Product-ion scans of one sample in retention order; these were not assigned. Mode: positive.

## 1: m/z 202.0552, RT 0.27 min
```text
134.018   10000
124.027   9365
179.038   6826
161.025   6665
173.040   6348
101.009   6191
180.039   5713
179.003   4919
128.023   4761
130.144   4761
129.137   4602
158.093   4443
186.047   4443
134.065   4285
157.000   4285
84.083   4126
158.013   3650
179.878   3333
194.125   3174
163.021   3015
142.033   2698
184.039   2698
```

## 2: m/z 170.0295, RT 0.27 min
```text
142.035   10000
124.023   3135
160.046   2375
152.030   2145
143.035   1188
167.104   1155
101.010   759
124.006   759
100.918   693
105.002   594
134.020   594
148.013   528
151.042   528
129.002   363
```

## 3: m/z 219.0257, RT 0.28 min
```text
219.026   10000
177.063   1948
129.104   1113
90.974   1093
130.086   1034
161.037   974
84.080   934
203.042   895
200.149   795
82.948   756
159.003   616
147.042   596
150.018   596
176.950   596
175.116   557
191.041   557
201.149   557
192.077   517
178.064   477
176.025   457
176.923   457
185.065   437
```

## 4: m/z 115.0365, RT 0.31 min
```text
115.037   10000
113.023   382
86.032   350
84.111   223
```

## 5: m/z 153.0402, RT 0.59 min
```text
153.039   10000
120.080   1066
110.072   575
110.032   503
93.071   407
106.991   371
148.971   335
112.015   311
121.080   311
130.962   299
143.098   287
111.057   240
137.018   240
113.963   228
136.008   228
140.955   132
```

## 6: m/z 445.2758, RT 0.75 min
```text
445.276   10000
186.086   3008
129.066   1589
129.101   1338
147.108   1086
75.055   980
86.098   887
152.035   861
443.215   808
240.102   781
425.223   729
84.082   715
388.256   649
295.171   609
260.201   543
427.269   530
261.197   503
353.941   503
100.075   490
402.200   490
442.969   490
316.995   464
```

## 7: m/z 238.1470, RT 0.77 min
```text
238.147   10000
136.075   5830
147.113   2362
86.098   2208
206.114   2067
216.097   1566
84.082   1501
130.084   1464
230.133   1412
197.129   1322
129.102   1310
105.068   1143
196.147   1130
116.985   1091
229.142   924
195.023   809
222.080   719
173.125   706
121.063   616
181.056   603
177.003   591
191.022   565
```

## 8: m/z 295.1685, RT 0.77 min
```text
295.170   10000
186.089   2512
132.076   2098
219.072   1917
101.072   1814
115.051   1606
129.065   1554
147.111   1503
84.082   1399
155.119   1399
277.204   1373
145.061   1348
202.068   1218
130.106   1036
130.085   984
143.083   984
293.159   958
276.099   933
128.069   881
156.078   881
261.223   855
118.084   829
```

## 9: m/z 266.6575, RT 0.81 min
```text
143.080   10000
260.197   9858
191.086   8594
147.111   8169
129.102   8027
219.073   8027
186.085   5635
171.026   5210
161.022   5068
240.136   5068
139.073   4929
211.999   4929
195.017   4788
249.148   4648
187.115   4507
235.087   4507
239.037   4507
83.086   4365
113.037   4226
115.088   4226
163.000   4226
253.954   4084
```

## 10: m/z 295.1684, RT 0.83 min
```text
295.170   10000
129.104   2651
286.163   2092
237.128   2019
206.119   1995
145.061   1898
84.083   1678
260.196   1484
120.077   1216
186.090   1216
261.100   1071
117.062   1046
284.175   974
147.112   949
243.105   900
130.090   851
147.049   851
243.142   851
159.075   827
186.116   803
125.033   779
196.143   779
```

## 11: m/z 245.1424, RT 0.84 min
```text
245.141   10000
129.064   5713
226.125   5078
175.129   4524
116.069   4365
184.950   4048
189.118   3809
98.974   3254
100.042   3254
173.089   3254
158.989   3096
223.146   3015
188.156   2778
207.112   2778
131.084   2698
143.950   2698
101.070   2620
169.096   2620
84.082   2539
84.965   2539
144.067   2539
219.036   2460
```

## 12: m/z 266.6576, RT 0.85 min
```text
182.081   10000
258.146   8647
147.116   7217
145.064   6919
101.073   6313
136.061   5488
86.096   5337
169.059   4736
102.973   3835
265.107   3608
117.071   3459
214.155   3459
129.102   3308
260.199   3308
116.073   3232
255.046   3232
222.986   3157
197.129   2856
243.134   2708
140.088   2482
130.980   2406
182.029   2406
```

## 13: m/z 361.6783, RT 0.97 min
```text
361.680   10000
189.083   5527
116.071   4187
353.176   3862
352.670   3699
147.109   3333
319.166   3088
353.674   2847
101.074   2642
240.099   2439
205.115   2277
278.146   2032
85.892   1992
212.100   1910
84.081   1830
150.066   1666
166.109   1586
171.074   1586
143.088   1464
269.025   1464
194.097   1423
189.913   1382
```

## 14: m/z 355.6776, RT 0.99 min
```text
223.107   10000
136.075   8701
355.676   6104
339.162   3542
258.140   3464
160.074   3032
354.159   2874
129.102   2717
331.208   2520
251.104   2047
221.061   1929
252.106   1693
285.172   1497
297.121   1497
275.178   1456
277.175   1456
310.977   1378
313.048   1378
74.954   1339
339.127   1339
240.144   1299
165.056   1260
```

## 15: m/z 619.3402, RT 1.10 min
```text
619.343   10000
147.078   1224
249.116   1013
360.149   912
130.088   732
243.131   602
242.154   562
147.111   532
162.959   491
214.084   491
446.277   482
175.078   461
242.184   421
370.237   411
197.131   401
260.195   371
323.136   371
447.664   351
306.074   331
344.363   321
366.040   321
427.000   321
```

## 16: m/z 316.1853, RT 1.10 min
```text
217.117   10000
299.154   7030
116.072   5312
272.170   4376
314.142   3983
243.135   3047
239.097   2968
187.071   2891
288.075   2891
182.119   2421
214.153   2421
225.020   2421
300.179   2421
97.988   2344
147.070   2344
250.976   2265
288.119   2265
173.129   2188
188.074   2188
205.090   2188
270.107   2188
275.152   2188
```

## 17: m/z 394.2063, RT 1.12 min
```text
394.204   10000
344.673   3115
228.130   2214
335.665   2180
129.065   2041
333.149   1765
392.160   1626
314.966   1558
232.081   1522
269.137   1522
291.016   1384
355.189   1384
329.174   1349
286.147   1315
288.169   1315
335.165   1315
110.072   1211
307.136   1211
358.116   1211
221.104   1177
264.097   1177
132.114   1107
```

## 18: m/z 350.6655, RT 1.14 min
```text
350.671   10000
110.072   3579
159.113   1721
267.101   1558
228.984   1257
268.117   1066
311.156   1066
205.095   1011
217.087   956
289.092   929
216.094   901
220.084   901
327.161   874
310.174   847
120.040   792
159.026   765
301.136   765
333.208   765
177.129   738
217.115   738
229.114   738
227.030   710
```

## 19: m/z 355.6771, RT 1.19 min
```text
223.106   10000
355.680   5444
136.075   5122
251.100   3098
186.088   1580
101.074   1499
224.114   1459
258.145   1207
129.104   1097
178.084   1077
188.068   966
137.080   805
257.157   805
275.165   795
129.065   734
147.116   684
347.666   664
195.110   583
119.051   563
252.104   543
240.129   503
332.153   493
```

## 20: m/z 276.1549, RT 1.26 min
```text
173.128   10000
201.121   9009
86.098   2385
276.152   1985
202.133   1260
174.126   1245
128.106   1126
192.981   1126
259.132   1008
118.085   889
173.981   889
191.976   756
174.968   726
257.045   711
172.844   637
162.988   578
174.146   533
97.100   489
99.120   474
156.052   474
262.816   474
255.132   444
```

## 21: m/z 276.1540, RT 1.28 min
```text
201.124   10000
173.127   9805
276.154   2761
86.097   1837
174.132   967
173.986   784
202.127   698
237.028   677
201.086   580
239.020   505
155.974   473
203.129   440
102.049   430
169.921   387
195.018   387
214.982   333
216.938   333
216.989   322
241.133   322
254.916   322
180.067   301
234.949   301
```

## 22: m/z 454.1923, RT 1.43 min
```text
204.099   10000
454.188   6855
223.108   3962
304.116   3684
136.077   3428
102.053   2401
286.100   2401
147.077   2332
251.103   2028
150.055   1888
157.063   1842
167.080   1842
279.098   1748
436.189   1399
189.089   1328
308.124   1328
187.070   1212
435.154   1025
243.075   933
244.093   933
384.966   933
224.109   909
```

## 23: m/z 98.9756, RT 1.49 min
```text
98.976   10000
80.481   1736
90.508   1245
96.511   1132
```

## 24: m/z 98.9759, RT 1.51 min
```text
98.975   10000
96.011   721
```

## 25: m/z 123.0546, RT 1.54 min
```text
123.056   10000
113.968   1144
```

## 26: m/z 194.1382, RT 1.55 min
```text
194.140   10000
175.118   8361
86.097   8098
135.043   5574
173.988   2492
171.992   2197
153.979   2164
142.952   2098
164.986   1803
171.014   1541
116.070   1475
130.100   1475
130.966   1410
111.980   1344
142.096   1344
172.026   1246
115.090   1148
116.985   1148
174.978   1148
155.961   1115
184.126   1115
178.081   1082
```

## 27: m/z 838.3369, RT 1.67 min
```text
838.336   10000
273.119   796
566.224   676
495.187   573
646.262   553
255.110   520
515.225   458
227.115   453
570.260   453
354.140   446
497.202   423
298.150   405
733.298   390
390.140   375
458.196   355
820.323   337
628.253   327
193.080   322
243.107   309
326.147   303
297.119   291
344.156   290
```

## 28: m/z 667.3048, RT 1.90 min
```text
667.303   10000
177.102   2524
120.080   1904
205.097   1860
248.126   1299
548.252   1143
230.110   1094
291.143   850
216.097   713
649.287   703
420.190   610
344.163   601
231.096   586
446.189   566
217.102   562
341.146   552
463.214   503
433.136   488
233.124   449
488.177   444
358.170   435
240.099   430
```

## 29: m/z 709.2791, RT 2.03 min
```text
709.282   10000
189.088   2247
418.162   1930
159.093   1890
400.146   1614
604.238   1614
331.125   1399
217.081   1216
202.083   1072
707.374   1022
587.207   930
559.195   837
218.084   735
136.076   725
120.085   643
559.229   643
390.165   623
187.081   613
274.124   603
275.095   592
216.098   572
313.113   551
```

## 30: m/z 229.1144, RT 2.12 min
```text
206.113   10000
86.097   7373
110.071   4712
193.108   2971
116.072   1797
132.103   922
181.108   910
129.104   841
138.071   703
143.117   703
135.055   657
111.075   472
148.081   449
137.053   438
189.077   426
217.011   415
175.144   403
182.109   403
182.068   380
196.095   380
111.053   369
143.995   369
```

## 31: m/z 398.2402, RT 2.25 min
```text
199.179   10000
86.096   9268
398.244   8218
227.174   7588
253.130   3845
285.156   3845
396.210   3777
187.140   3076
129.101   2866
173.089   2798
84.080   2761
141.102   2551
175.121   2378
136.077   1993
219.107   1993
153.105   1853
226.116   1783
373.184   1783
215.142   1748
358.138   1748
157.138   1678
226.049   1643
```

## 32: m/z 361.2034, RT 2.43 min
```text
221.128   10000
120.081   5029
361.203   3640
249.122   3086
86.097   3025
222.128   1324
158.095   1185
310.678   1171
175.117   1086
345.225   1052
243.135   1017
229.117   942
176.107   922
205.095   908
232.141   775
177.100   754
215.115   741
101.073   625
306.143   601
242.150   567
359.226   485
250.127   478
```

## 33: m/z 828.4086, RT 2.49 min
```text
828.411   10000
471.255   7734
226.117   2080
472.260   2069
198.122   1700
454.229   1332
354.173   1250
246.144   1168
229.124   820
199.074   809
459.211   697
245.076   666
584.348   646
356.193   615
375.157   605
247.145   594
239.119   574
340.148   574
309.161   543
810.403   543
202.028   482
201.121   451
```

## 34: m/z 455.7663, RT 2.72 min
```text
455.766   10000
244.165   3604
185.165   3433
213.159   3164
86.098   2141
342.130   787
245.168   593
406.233   588
214.159   515
245.076   469
186.166   435
342.205   420
226.153   413
147.111   385
130.086   366
215.138   361
129.103   348
196.063   311
358.154   285
243.136   281
453.247   266
446.759   236
```

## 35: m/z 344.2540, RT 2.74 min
```text
213.159   10000
227.173   8877
86.098   7739
344.251   7529
185.165   5552
199.182   4600
229.154   4412
342.235   3403
215.136   2357
231.169   1559
120.080   1426
187.148   1179
215.163   1160
200.183   1141
214.159   1103
116.072   1064
342.136   1064
132.101   970
264.071   875
152.144   837
186.175   837
245.185   798
```

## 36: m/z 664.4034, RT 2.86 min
```text
664.404   10000
405.212   1151
130.086   1022
317.219   1006
205.095   853
86.098   837
201.121   791
551.320   724
147.112   709
207.110   683
235.111   663
662.328   657
464.285   652
173.123   627
292.126   596
120.084   591
256.089   560
491.300   550
171.115   498
177.103   498
121.082   447
490.299   401
```

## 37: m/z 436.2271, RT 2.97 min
```text
229.153   10000
157.133   4893
159.091   2458
185.127   2351
86.098   2302
136.077   2162
436.231   1964
183.147   1271
191.081   1081
322.162   1039
344.167   1031
211.141   924
130.063   800
434.236   759
400.707   718
338.177   685
187.111   668
206.090   611
323.150   594
158.094   561
143.114   528
344.680   528
```

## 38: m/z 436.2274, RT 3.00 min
```text
229.153   10000
157.132   2466
185.127   2450
86.097   2070
183.153   2054
136.075   1993
324.230   1826
116.068   1796
434.251   1675
211.144   1431
84.082   1278
344.166   1157
144.083   1035
260.100   1005
323.171   913
413.702   898
360.217   792
199.179   761
434.217   746
286.164   731
343.175   715
348.191   715
```

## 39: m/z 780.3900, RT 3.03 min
```text
780.394   10000
227.104   5596
189.086   2898
199.108   1604
672.347   1405
778.413   1268
199.073   1132
327.145   1107
326.171   1008
616.289   858
672.873   821
772.388   809
120.079   784
219.138   734
200.108   721
229.120   721
217.132   671
229.161   659
411.154   659
601.778   659
217.083   634
601.248   622
```

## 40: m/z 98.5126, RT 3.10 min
```text
87.005   10000
96.009   2573
78.000   1765
82.000   1765
96.858   1103
```

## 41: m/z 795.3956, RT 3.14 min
```text
795.396   10000
227.102   2185
199.108   1201
643.847   1011
286.106   943
559.273   882
326.168   855
201.124   828
157.059   801
715.372   773
644.335   746
102.054   665
792.400   631
644.836   617
199.072   604
791.421   604
219.154   502
244.095   448
635.340   441
136.077   421
602.291   400
341.148   359
```

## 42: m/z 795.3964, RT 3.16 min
```text
795.396   10000
219.146   2489
644.340   2401
643.865   2158
199.111   1895
147.079   1785
209.091   1630
326.174   1586
249.123   1432
227.101   1256
502.327   1234
715.372   1212
181.095   1146
132.103   1101
629.275   1079
341.123   1057
393.108   1057
149.065   1013
221.133   1013
215.139   991
287.107   991
240.154   947
```

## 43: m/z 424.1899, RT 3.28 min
```text
180.101   10000
303.168   8481
304.170   1825
201.124   1296
359.127   1123
124.075   917
181.104   875
168.137   859
381.223   685
86.098   512
147.040   512
196.133   421
116.070   413
211.078   413
378.140   355
348.017   338
186.873   322
200.110   322
236.982   314
280.202   297
382.220   289
178.106   281
```

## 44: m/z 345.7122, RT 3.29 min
```text
345.715   10000
86.096   2751
84.083   2007
199.146   1896
184.120   1821
233.124   1747
327.206   1599
299.126   1561
217.063   1487
240.103   1487
269.084   1487
227.175   1450
309.206   1450
140.105   1412
315.139   1376
203.107   1338
307.067   1301
344.106   1301
137.080   1263
167.120   1263
174.036   1263
116.072   1227
```

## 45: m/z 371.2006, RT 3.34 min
```text
157.135   10000
187.108   9824
185.129   6772
284.143   5903
159.094   5693
256.143   5557
86.097   5137
125.069   3298
274.139   2917
150.061   2291
130.063   2222
242.111   2153
369.183   2048
221.130   1528
257.094   1493
319.174   1459
351.170   1423
352.234   1423
114.041   1389
155.076   1389
113.056   1320
247.104   1320
```

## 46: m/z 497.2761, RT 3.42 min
```text
403.235   10000
497.276   5645
189.086   4409
403.738   3953
161.092   1975
404.240   1249
183.150   1237
204.135   973
211.143   959
488.272   847
488.772   663
317.220   611
489.256   594
342.182   591
251.118   540
130.087   485
464.292   422
495.218   416
404.740   388
466.253   388
245.129   382
446.760   356
```

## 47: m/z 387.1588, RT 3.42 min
```text
180.101   10000
305.183   1805
181.103   1097
86.095   684
120.082   591
371.165   532
304.174   498
175.087   481
303.164   447
241.127   405
319.106   388
306.182   363
307.202   354
126.091   338
280.111   304
376.172   304
197.126   287
348.115   287
369.238   287
84.090   278
186.086   278
285.140   278
```

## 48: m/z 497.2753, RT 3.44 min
```text
403.235   10000
497.278   6880
403.738   4429
189.085   3870
161.091   1945
183.147   1390
404.240   1257
488.269   991
317.219   803
464.286   797
211.145   635
116.072   629
204.133   608
120.083   595
129.104   465
251.121   465
488.773   465
169.130   437
404.740   437
495.227   434
342.189   352
217.137   349
```

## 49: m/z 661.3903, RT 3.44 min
```text
661.386   10000
215.137   6982
120.079   5879
233.162   4075
261.161   3767
302.170   3635
447.250   2048
187.112   1851
659.353   1674
156.079   1476
136.076   1388
185.094   1388
213.123   1234
262.162   1190
157.094   1123
159.093   1123
129.101   1079
200.145   1079
653.154   1079
376.175   1057
234.165   1035
658.366   969
```

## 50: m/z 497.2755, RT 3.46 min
```text
403.235   10000
497.277   4836
189.087   3418
403.737   3357
161.091   2058
183.148   2021
229.155   1913
116.068   1251
495.259   1167
251.120   1143
204.141   975
404.236   951
446.747   939
488.270   891
86.098   878
342.189   830
393.195   818
201.122   686
120.082   662
143.087   662
183.079   662
124.111   650
```

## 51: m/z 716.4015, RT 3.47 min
```text
716.404   10000
242.110   1760
713.886   927
713.367   914
155.078   873
342.186   873
241.077   806
410.239   806
120.081   779
268.120   779
486.246   779
240.136   766
475.209   766
201.082   753
714.343   739
571.278   712
343.192   659
496.221   659
714.420   645
242.177   632
478.803   605
376.425   591
```

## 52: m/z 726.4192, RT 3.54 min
```text
726.415   10000
480.279   3689
365.217   3613
155.080   3267
252.133   2500
245.078   1956
627.351   1708
338.218   1633
183.151   1584
156.082   1510
613.298   1411
337.209   1361
723.349   1361
247.141   1337
240.162   1213
724.868   1213
580.392   1163
120.081   1114
677.607   1089
723.012   1089
286.122   1039
539.760   1039
```

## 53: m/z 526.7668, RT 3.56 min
```text
229.154   10000
526.767   3704
120.079   2878
303.141   2406
136.075   1770
230.159   1541
86.097   1298
461.217   1000
230.128   986
524.221   905
267.087   865
347.677   865
412.693   743
116.067   716
231.154   676
320.165   676
413.172   662
227.117   649
333.678   649
285.153   635
398.697   635
217.131   622
```

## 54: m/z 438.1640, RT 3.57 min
```text
438.160   10000
229.156   2891
86.096   1908
287.198   1792
323.110   1705
291.946   1359
392.152   1272
436.195   1243
369.263   1127
431.072   1069
436.227   1069
120.080   1041
180.103   1041
269.190   1041
136.083   1011
173.096   1011
212.140   1011
103.059   983
86.076   925
164.008   925
359.219   925
155.068   896
```

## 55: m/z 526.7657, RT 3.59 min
```text
229.154   10000
217.132   3389
86.096   2734
132.104   2734
120.082   2408
403.199   2327
525.219   2285
524.884   2205
432.182   2163
150.059   2081
303.145   2000
362.030   2000
461.228   2000
485.219   2000
501.168   2000
524.258   2000
524.347   2000
257.191   1959
385.870   1919
287.208   1837
404.232   1755
218.135   1714
```

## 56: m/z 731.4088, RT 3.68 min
```text
731.411   10000
517.285   2720
143.118   1591
86.096   1417
370.205   1322
231.116   1207
242.148   1169
472.239   1016
362.204   996
373.160   977
175.118   958
215.118   939
219.111   939
344.194   920
489.279   920
120.078   900
248.138   881
343.208   843
259.174   786
301.117   786
447.239   786
616.679   766
```

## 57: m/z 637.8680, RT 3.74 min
```text
637.872   10000
227.173   3811
635.826   3169
635.333   3044
326.244   2401
120.083   2228
229.151   2079
425.303   2030
213.118   1931
136.075   1857
199.178   1486
327.242   1387
379.242   1337
588.376   1337
171.075   1262
215.146   1213
353.248   1163
557.066   1163
215.120   1064
298.219   1064
213.159   1039
256.130   1015
```

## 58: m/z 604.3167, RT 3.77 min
```text
604.317   10000
229.154   6084
245.127   2349
217.133   1852
120.082   1266
104.054   814
376.166   793
358.158   601
246.130   502
230.157   437
360.191   437
457.245   401
201.106   398
359.159   232
153.103   205
219.145   181
229.105   172
586.301   163
377.170   155
602.300   155
349.170   149
105.050   143
```

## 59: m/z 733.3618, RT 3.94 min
```text
733.358   10000
229.154   9595
277.121   5293
249.125   3896
457.243   3494
505.204   3271
731.367   2793
186.090   2316
627.227   2096
201.106   2059
120.076   1948
194.096   1802
136.077   1765
159.092   1729
352.171   1617
714.654   1581
716.310   1581
82.044   1544
254.192   1508
469.093   1508
357.156   1471
642.113   1471
```

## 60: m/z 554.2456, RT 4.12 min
```text
554.246   10000
536.238   2781
518.224   1421
500.219   898
229.156   540
501.213   532
200.142   462
537.236   445
498.209   436
531.496   427
552.203   401
519.227   384
327.041   366
526.512   366
282.100   357
466.235   357
469.190   357
480.273   357
337.240   340
284.149   331
201.131   323
446.166   323
```

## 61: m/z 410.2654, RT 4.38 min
```text
196.131   10000
295.200   7793
168.137   4507
267.204   2698
410.262   2063
339.220   1428
116.072   1222
354.252   1047
373.269   1000
340.169   968
197.137   920
119.085   698
296.205   682
167.087   667
172.128   619
408.286   619
363.725   587
244.176   571
370.748   571
201.125   540
283.056   540
177.119   524
```

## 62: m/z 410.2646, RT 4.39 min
```text
196.132   10000
295.200   8345
168.138   3884
296.204   2181
116.072   1442
410.264   1425
197.135   1370
408.282   1075
267.209   1043
390.271   963
119.085   597
373.277   581
120.081   478
374.285   414
339.215   406
408.245   350
211.146   342
201.168   334
372.256   334
169.127   319
295.136   311
355.125   303
```

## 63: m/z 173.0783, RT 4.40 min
```text
173.079   10000
104.011   1191
127.969   1083
128.984   975
167.018   975
132.005   903
150.015   758
150.100   758
```

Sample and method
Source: Mus musculus
MS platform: maXis
Preparation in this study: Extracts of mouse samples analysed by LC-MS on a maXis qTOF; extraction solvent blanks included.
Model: MUP-uPA
Genotype: wild type
Study: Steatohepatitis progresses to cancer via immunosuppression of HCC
